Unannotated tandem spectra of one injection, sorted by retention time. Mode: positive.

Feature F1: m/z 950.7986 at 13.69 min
88.116 : 1; 339.292 : 2; 577.526 : 2; 601.518 : 6; 603.536 : 10; 605.544 : 3; 605.566 : 1; 629.546 : 2; 649.507 : 4; 649.575 : 1; 650.518 : 2; 651.534 : 11; 653.553 : 5; 677.536 : 2; 867.755 : 1; 868.727 : 3; 881.752 : 2; 882.760 : 5; 915.739 : 1; 933.779 : 7; 933.815 : 1; 950.809 : 100

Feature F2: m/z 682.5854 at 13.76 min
184.075 : 2; 383.306 : 5; 383.316 : 18; 409.329 : 53; 411.347 : 2; 441.208 : 5; 549.486 : 17; 552.323 : 6; 553.338 : 8; 577.519 : 46; 609.370 : 6; 609.394 : 16; 665.456 : 100

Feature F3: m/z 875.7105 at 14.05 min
263.236 : 2; 265.251 : 2; 574.488 : 2; 575.500 : 57; 576.504 : 100; 577.514 : 41; 578.518 : 69; 601.515 : 43; 602.519 : 84; 603.531 : 9; 604.534 : 16; 840.752 : 2; 858.756 : 16; 875.702 : 8

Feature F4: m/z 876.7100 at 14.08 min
265.251 : 2; 575.499 : 7; 576.503 : 6; 577.514 : 100; 578.519 : 4; 579.524 : 7; 601.515 : 1; 602.518 : 5; 603.530 : 63; 604.534 : 1; 605.542 : 3; 859.765 : 4; 876.712 : 1

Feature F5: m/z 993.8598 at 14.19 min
88.114 : 2; 133.983 : 2; 327.228 : 6; 643.520 : 2; 853.714 : 5; 881.753 : 3; 908.770 : 100; 911.785 : 20; 933.666 : 5; 933.710 : 7; 933.786 : 4; 934.694 : 1; 935.805 : 8; 949.774 : 8; 957.744 : 7; 976.681 : 2; 993.865 : 66

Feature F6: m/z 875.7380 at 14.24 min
263.236 : 2; 265.252 : 2; 574.489 : 2; 575.500 : 57; 576.504 : 100; 577.515 : 39; 578.519 : 67; 601.516 : 41; 602.519 : 84; 603.532 : 8; 604.532 : 18; 840.748 : 2; 858.756 : 16; 872.979 : 2

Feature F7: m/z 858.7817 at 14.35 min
559.471 : 23; 561.484 : 98; 563.504 : 19; 573.484 : 38; 575.501 : 25; 585.485 : 14; 587.501 : 29; 599.500 : 50; 601.516 : 100; 602.518 : 15; 763.516 : 5; 775.554 : 4; 793.550 : 5; 823.729 : 6; 840.751 : 4; 841.686 : 4; 841.729 : 30

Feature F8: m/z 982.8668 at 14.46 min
100.114 : 3; 102.130 : 3; 577.513 : 2; 599.497 : 2; 601.513 : 3; 602.538 : 2; 603.527 : 3; 604.540 : 2; 640.496 : 2; 683.592 : 4; 685.607 : 4; 851.712 : 2; 880.724 : 1; 881.748 : 11; 897.727 : 5; 897.761 : 2; 900.723 : 3; 900.767 : 1; 965.693 : 1; 965.736 : 3; 965.874 : 2; 982.870 : 100

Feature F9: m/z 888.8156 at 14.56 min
59.064 : 2; 263.234 : 2; 575.500 : 11; 577.517 : 3; 587.498 : 4; 588.501 : 2; 589.515 : 100; 590.521 : 3; 591.534 : 49; 600.501 : 2; 601.515 : 49; 602.515 : 2; 603.530 : 34; 615.530 : 10; 617.547 : 3; 871.764 : 12

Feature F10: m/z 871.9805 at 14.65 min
261.220 : 4; 549.484 : 4; 550.489 : 6; 571.470 : 9; 572.473 : 18; 573.485 : 50; 574.488 : 100; 575.501 : 26; 576.504 : 46; 597.482 : 16; 598.489 : 36; 599.498 : 24; 600.503 : 55; 602.521 : 5; 836.715 : 9; 854.726 : 70

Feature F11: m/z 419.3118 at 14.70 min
57.076 : 3; 71.087 : 13; 85.103 : 11; 88.114 : 19; 89.115 : 9; 127.150 : 5; 149.022 : 82; 167.032 : 6; 253.165 : 5; 275.163 : 7; 293.174 : 12; 336.187 : 9; 336.240 : 3; 419.312 : 100

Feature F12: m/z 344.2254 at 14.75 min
88.113 : 2; 98.985 : 18; 133.084 : 1; 152.061 : 3; 153.070 : 3; 168.053 : 1; 174.992 : 12; 215.025 : 7; 228.094 : 2; 229.101 : 1; 233.033 : 3; 250.998 : 15; 251.049 : 4; 327.007 : 36; 327.077 : 100; 327.201 : 5; 344.229 : 5

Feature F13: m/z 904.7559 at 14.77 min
265.251 : 1; 575.501 : 2; 577.518 : 6; 602.518 : 4; 603.531 : 53; 604.534 : 29; 605.545 : 100; 606.550 : 3; 607.557 : 5; 631.562 : 7; 887.799 : 5

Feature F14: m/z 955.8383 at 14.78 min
74.103 : 1; 100.112 : 1; 575.502 : 7; 577.518 : 5; 601.515 : 6; 602.529 : 1; 604.537 : 1; 605.532 : 2; 606.546 : 2; 627.546 : 1; 654.546 : 2; 655.558 : 5; 656.563 : 6; 657.568 : 2; 658.584 : 1; 870.716 : 3; 895.668 : 1; 895.693 : 1; 897.750 : 1; 938.806 : 2; 938.831 : 3; 955.841 : 100

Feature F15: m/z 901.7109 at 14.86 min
339.287 : 2; 599.500 : 3; 600.503 : 5; 601.515 : 59; 602.519 : 100; 603.530 : 30; 604.534 : 52; 866.759 : 3; 883.770 : 2; 884.772 : 20

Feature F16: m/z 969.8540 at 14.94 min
59.063 : 1; 88.114 : 8; 826.662 : 1; 826.692 : 1; 851.697 : 1; 853.707 : 1; 853.726 : 2; 869.707 : 1; 884.768 : 14; 903.734 : 1; 903.751 : 1; 909.704 : 4; 909.771 : 7; 909.814 : 2; 911.771 : 1; 911.805 : 3; 925.779 : 1; 952.796 : 1; 952.824 : 1; 969.854 : 100

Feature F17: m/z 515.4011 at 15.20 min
88.115 : 12; 102.134 : 26; 115.023 : 14; 143.017 : 44; 329.204 : 47; 329.224 : 32; 437.205 : 100; 455.204 : 28; 455.220 : 14; 455.238 : 28

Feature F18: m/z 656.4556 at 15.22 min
252.978 : 3; 281.015 : 46; 297.006 : 12; 309.045 : 80; 327.057 : 6; 337.078 : 9; 383.312 : 7; 439.368 : 32; 549.280 : 12; 549.302 : 46; 569.134 : 4; 579.327 : 16; 579.399 : 12; 591.344 : 19; 591.376 : 100; 591.408 : 8; 609.387 : 8; 621.410 : 28; 621.438 : 13; 639.301 : 9; 639.438 : 17; 656.461 : 44

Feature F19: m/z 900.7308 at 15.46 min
263.236 : 1; 265.253 : 1; 339.288 : 2; 577.519 : 1; 599.501 : 5; 600.504 : 2; 601.516 : 100; 602.520 : 3; 603.531 : 54; 605.547 : 1; 627.537 : 2; 865.756 : 2; 883.766 : 15; 900.721 : 2

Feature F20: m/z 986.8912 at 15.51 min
100.113 : 1; 102.129 : 4; 601.511 : 4; 601.536 : 2; 603.531 : 4; 687.619 : 8; 689.652 : 3; 828.706 : 1; 880.741 : 4; 901.730 : 6; 904.745 : 11; 986.904 : 100

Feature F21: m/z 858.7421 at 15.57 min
559.467 : 2; 561.484 : 12; 563.501 : 3; 573.487 : 3; 573.505 : 1; 575.497 : 4; 576.495 : 1; 585.480 : 1; 587.508 : 3; 599.496 : 6; 601.513 : 12; 602.518 : 2; 763.498 : 1; 775.528 : 1; 793.544 : 1; 793.559 : 1; 823.698 : 1; 840.758 : 1; 841.730 : 4; 858.747 : 100

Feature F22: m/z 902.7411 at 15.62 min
265.251 : 1; 339.289 : 1; 575.499 : 1; 601.515 : 14; 602.520 : 6; 603.531 : 100; 604.536 : 3; 605.543 : 14; 629.548 : 2; 885.782 : 6; 902.728 : 3

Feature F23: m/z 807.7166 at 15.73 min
59.065 : 2; 507.441 : 2; 510.477 : 3; 522.452 : 2; 534.454 : 2; 536.505 : 4; 547.472 : 1; 548.467 : 12; 549.479 : 5; 550.493 : 7; 561.470 : 1; 562.485 : 5; 564.490 : 2; 576.496 : 3; 744.442 : 2; 807.710 : 100

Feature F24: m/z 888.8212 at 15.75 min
59.065 : 2; 263.234 : 3; 265.250 : 2; 575.499 : 9; 577.517 : 2; 587.496 : 5; 589.515 : 100; 590.513 : 3; 591.532 : 52; 601.514 : 45; 602.512 : 2; 603.531 : 34; 615.529 : 12; 617.545 : 4; 853.748 : 3; 871.716 : 2; 871.769 : 13

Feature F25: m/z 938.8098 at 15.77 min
59.063 : 1; 589.495 : 2; 597.486 : 1; 612.473 : 1; 853.726 : 43; 856.731 : 10; 878.696 : 1; 878.729 : 2; 880.739 : 21; 894.698 : 1; 894.729 : 3; 903.748 : 1; 921.760 : 1; 921.813 : 1; 938.806 : 100

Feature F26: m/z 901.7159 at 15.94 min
265.252 : 2; 339.288 : 2; 599.500 : 2; 600.503 : 5; 601.516 : 57; 602.518 : 100; 603.531 : 30; 604.535 : 49; 628.532 : 2; 866.767 : 3; 883.770 : 2; 884.771 : 18; 898.913 : 2; 901.720 : 19

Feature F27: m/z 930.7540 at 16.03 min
601.517 : 16; 603.531 : 54; 605.545 : 7; 629.545 : 11; 630.550 : 5; 631.561 : 100; 632.572 : 4; 633.576 : 22; 913.814 : 10

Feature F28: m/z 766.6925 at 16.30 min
102.128 : 4; 467.369 : 34; 467.404 : 67; 493.389 : 63; 493.423 : 89; 495.437 : 35; 521.451 : 86; 523.468 : 21; 549.484 : 91; 551.485 : 4; 577.514 : 100; 579.529 : 5; 707.509 : 4

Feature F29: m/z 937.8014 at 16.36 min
615.489 : 1; 852.710 : 6; 855.734 : 15; 877.718 : 3; 879.730 : 20; 893.708 : 2; 937.806 : 100

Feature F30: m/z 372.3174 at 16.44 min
59.064 : 4; 88.114 : 28; 102.129 : 6; 166.076 : 4; 211.062 : 3; 211.098 : 3; 223.067 : 4; 229.040 : 3; 252.040 : 2; 254.188 : 3; 271.122 : 2; 312.069 : 6; 312.143 : 4; 337.170 : 8; 354.196 : 2; 354.297 : 2; 355.070 : 2; 355.109 : 100; 355.156 : 3; 355.202 : 13; 355.262 : 11; 372.315 : 8

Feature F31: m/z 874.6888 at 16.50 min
263.237 : 2; 265.252 : 2; 573.485 : 2; 575.500 : 100; 576.503 : 3; 577.516 : 69; 600.505 : 2; 601.515 : 83; 603.530 : 16; 839.748 : 2; 857.752 : 13; 871.980 : 1

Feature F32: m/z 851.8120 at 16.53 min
239.236 : 1; 549.485 : 5; 550.491 : 7; 551.501 : 26; 552.504 : 43; 569.451 : 1; 571.469 : 1; 575.501 : 2; 576.504 : 2; 577.515 : 48; 578.519 : 100; 579.525 : 2; 580.538 : 3; 595.470 : 3; 597.484 : 2; 605.552 : 1; 606.549 : 3; 800.628 : 1; 834.758 : 1

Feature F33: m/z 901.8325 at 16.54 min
263.237 : 1; 265.251 : 1; 339.289 : 2; 599.500 : 3; 600.504 : 5; 601.516 : 51; 602.520 : 100; 603.531 : 29; 604.534 : 53; 628.535 : 1; 866.766 : 2; 884.773 : 19

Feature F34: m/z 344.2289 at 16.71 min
88.114 : 2; 89.061 : 1; 98.985 : 14; 152.062 : 4; 153.071 : 3; 168.056 : 1; 174.992 : 10; 215.026 : 7; 228.087 : 2; 233.036 : 4; 251.000 : 12; 251.047 : 4; 327.007 : 30; 327.078 : 100; 327.200 : 7; 344.227 : 8

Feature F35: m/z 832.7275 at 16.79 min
355.069 : 4; 415.029 : 2; 533.425 : 4; 533.444 : 6; 533.463 : 2; 535.477 : 17; 547.479 : 4; 549.486 : 6; 559.465 : 2; 561.482 : 2; 561.496 : 4; 561.521 : 4; 561.554 : 2; 573.482 : 11; 575.504 : 20; 601.504 : 3; 730.581 : 2; 745.446 : 2; 747.505 : 3; 772.429 : 2; 815.716 : 4; 832.732 : 100

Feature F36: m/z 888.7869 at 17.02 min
59.064 : 1; 263.239 : 1; 575.500 : 3; 577.519 : 1; 587.497 : 1; 589.516 : 28; 590.515 : 1; 591.532 : 12; 601.513 : 12; 603.531 : 9; 605.540 : 1; 615.534 : 3; 871.768 : 3; 888.791 : 100

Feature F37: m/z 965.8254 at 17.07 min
133.979 : 1; 301.211 : 3; 327.233 : 3; 615.497 : 2; 617.508 : 8; 624.511 : 4; 639.504 : 2; 643.517 : 11; 645.543 : 1; 665.482 : 2; 879.727 : 3; 880.737 : 100; 882.772 : 4; 883.758 : 38; 905.647 : 2; 905.749 : 15; 905.781 : 1; 907.764 : 37; 907.833 : 2; 921.751 : 21; 929.716 : 4; 965.829 : 79

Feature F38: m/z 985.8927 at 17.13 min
100.113 : 2; 102.129 : 2; 103.089 : 1; 601.505 : 1; 601.515 : 1; 602.525 : 4; 603.523 : 2; 604.529 : 1; 605.552 : 1; 686.598 : 1; 686.623 : 1; 688.635 : 1; 827.698 : 4; 827.724 : 1; 851.703 : 1; 879.722 : 5; 879.754 : 1; 903.734 : 35; 925.669 : 1; 925.705 : 3; 968.873 : 2; 985.888 : 100

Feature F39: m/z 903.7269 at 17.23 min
265.252 : 1; 576.501 : 2; 601.515 : 7; 602.518 : 13; 603.529 : 61; 604.534 : 100; 605.544 : 7; 606.548 : 11; 630.552 : 2; 886.788 : 7; 903.720 : 22

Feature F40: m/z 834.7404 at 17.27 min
535.469 : 13; 535.507 : 1; 537.483 : 11; 547.471 : 4; 549.484 : 6; 551.488 : 1; 561.486 : 16; 563.503 : 15; 575.503 : 16; 576.498 : 1; 577.516 : 4; 589.512 : 4; 591.515 : 1; 834.748 : 100

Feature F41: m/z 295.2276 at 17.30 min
88.111 : 35; 132.963 : 36; 149.025 : 54; 155.994 : 31; 161.096 : 80; 162.097 : 32; 166.086 : 32; 175.112 : 33; 179.110 : 34; 183.065 : 34; 194.086 : 44; 199.035 : 62; 211.133 : 64; 222.129 : 66; 233.078 : 29; 234.906 : 58; 234.969 : 48; 236.138 : 39; 253.157 : 100; 277.194 : 31; 277.216 : 42; 278.182 : 63

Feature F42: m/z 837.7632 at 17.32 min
88.113 : 1; 239.234 : 1; 537.456 : 2; 537.487 : 6; 538.488 : 10; 549.488 : 2; 550.485 : 3; 551.512 : 2; 552.500 : 1; 563.502 : 9; 564.504 : 21; 566.514 : 2; 577.501 : 6; 577.527 : 3; 578.517 : 14; 579.532 : 1; 591.532 : 1; 592.526 : 2; 652.550 : 1; 777.543 : 1; 820.724 : 3; 837.759 : 100

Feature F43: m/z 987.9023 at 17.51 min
100.112 : 1; 102.128 : 2; 103.086 : 1; 325.207 : 1; 601.521 : 2; 602.515 : 2; 602.547 : 1; 603.538 : 2; 604.538 : 4; 687.606 : 1; 687.637 : 4; 688.626 : 9; 690.635 : 2; 853.725 : 6; 881.752 : 14; 902.724 : 3; 905.748 : 87; 927.696 : 4; 929.739 : 2; 943.727 : 6; 987.903 : 100

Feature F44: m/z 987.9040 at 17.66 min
100.113 : 1; 102.128 : 2; 103.087 : 1; 129.099 : 1; 601.511 : 2; 602.524 : 3; 603.522 : 2; 603.544 : 1; 604.531 : 2; 639.496 : 1; 687.634 : 4; 688.622 : 7; 690.644 : 2; 853.708 : 4; 880.751 : 3; 881.754 : 15; 902.730 : 7; 905.747 : 74; 927.696 : 5; 943.741 : 3; 987.906 : 100

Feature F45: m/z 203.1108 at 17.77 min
83.000 : 83; 101.006 : 100; 102.958 : 12; 143.021 : 56; 143.051 : 49; 143.059 : 67

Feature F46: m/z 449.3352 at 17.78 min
59.064 : 37; 88.115 : 2; 203.030 : 4; 261.017 : 3; 267.042 : 5; 279.027 : 4; 300.995 : 3; 324.975 : 2; 329.010 : 2; 344.938 : 2; 344.959 : 2; 345.006 : 2; 365.194 : 6; 379.908 : 2; 388.999 : 2; 389.066 : 2; 389.127 : 5; 405.113 : 2; 431.287 : 12; 449.334 : 100

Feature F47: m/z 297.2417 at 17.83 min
59.065 : 44; 113.044 : 9; 128.957 : 10; 150.022 : 26; 150.033 : 9; 164.912 : 21; 164.931 : 11; 176.989 : 17; 181.146 : 17; 195.960 : 53; 209.092 : 6; 213.070 : 18; 234.925 : 26; 255.142 : 7; 255.171 : 7; 255.180 : 20; 261.070 : 14; 265.016 : 14; 279.236 : 14; 280.159 : 28; 281.051 : 100; 297.238 : 92

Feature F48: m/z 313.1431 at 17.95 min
91.055 : 79; 149.022 : 100; 205.082 : 15; 234.921 : 8; 239.067 : 8; 296.150 : 8; 296.183 : 2

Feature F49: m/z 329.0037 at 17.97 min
98.985 : 87; 162.930 : 5; 174.992 : 40; 176.991 : 16; 222.880 : 17; 250.997 : 20; 252.992 : 47; 329.007 : 100

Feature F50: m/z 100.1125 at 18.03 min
53.043 : 3; 55.058 : 91; 58.066 : 5; 59.063 : 2; 59.069 : 1; 83.087 : 75; 100.113 : 100

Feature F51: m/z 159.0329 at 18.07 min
54.991 : 15; 56.967 : 2; 56.974 : 2; 58.065 : 1; 71.051 : 2; 71.954 : 9; 72.045 : 3; 81.071 : 2; 95.089 : 1; 97.062 : 5; 97.072 : 5; 98.976 : 100; 99.013 : 2; 116.986 : 2; 117.100 : 3; 123.080 : 2; 141.004 : 2; 141.090 : 12; 142.052 : 1; 143.080 : 1

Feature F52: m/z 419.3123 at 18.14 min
149.022 : 100; 192.876 : 17; 216.948 : 34; 236.916 : 13; 238.918 : 26; 239.137 : 16; 253.004 : 66; 254.949 : 13; 254.981 : 33; 256.966 : 47; 275.163 : 17; 296.933 : 25; 297.000 : 18; 297.028 : 18; 298.953 : 91; 314.986 : 29; 338.968 : 19; 358.963 : 67; 358.981 : 20; 359.035 : 73; 359.075 : 20; 402.204 : 25

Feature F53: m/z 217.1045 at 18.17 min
54.989 : 3; 54.997 : 2; 59.062 : 6; 98.977 : 100; 114.928 : 7; 115.960 : 8; 133.975 : 4; 155.073 : 6; 157.014 : 21; 157.035 : 6; 158.014 : 47; 158.949 : 2; 175.983 : 18; 217.101 : 99

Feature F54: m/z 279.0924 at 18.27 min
54.990 : 3; 71.953 : 3; 98.976 : 100; 121.033 : 1; 136.923 : 3; 149.023 : 13; 158.013 : 4; 158.996 : 82; 159.032 : 34; 171.038 : 2; 173.053 : 7; 176.998 : 1; 177.045 : 2; 177.945 : 1; 196.911 : 2; 201.044 : 37; 219.016 : 15; 219.053 : 20; 219.089 : 9; 237.114 : 2; 237.996 : 5; 279.092 : 79

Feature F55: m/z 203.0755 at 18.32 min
83.000 : 100; 101.009 : 86; 101.951 : 9; 102.970 : 13; 143.018 : 45; 143.055 : 99; 161.103 : 6; 161.967 : 28; 162.000 : 6

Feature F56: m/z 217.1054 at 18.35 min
54.993 : 1; 91.062 : 7; 96.960 : 2; 98.977 : 63; 115.964 : 6; 155.067 : 2; 157.020 : 22; 158.013 : 40; 175.985 : 30; 180.984 : 13; 217.105 : 100

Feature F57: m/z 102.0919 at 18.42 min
58.070 : 7; 60.048 : 100; 60.086 : 12; 72.084 : 3; 74.099 : 5; 84.083 : 1; 102.093 : 87

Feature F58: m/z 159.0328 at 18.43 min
54.988 : 16; 56.965 : 2; 71.955 : 14; 72.044 : 1; 79.058 : 3; 97.062 : 5; 97.072 : 6; 98.976 : 100; 116.985 : 5; 141.089 : 37

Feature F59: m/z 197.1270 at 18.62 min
113.034 : 31; 113.952 : 3; 152.929 : 37; 155.076 : 23; 155.121 : 7; 169.887 : 11; 197.125 : 100

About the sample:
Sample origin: Homo sapiens
Method: positive ion mode
Treatment: vehicle control (untreated)
Material: white adipose tissue
Dataset: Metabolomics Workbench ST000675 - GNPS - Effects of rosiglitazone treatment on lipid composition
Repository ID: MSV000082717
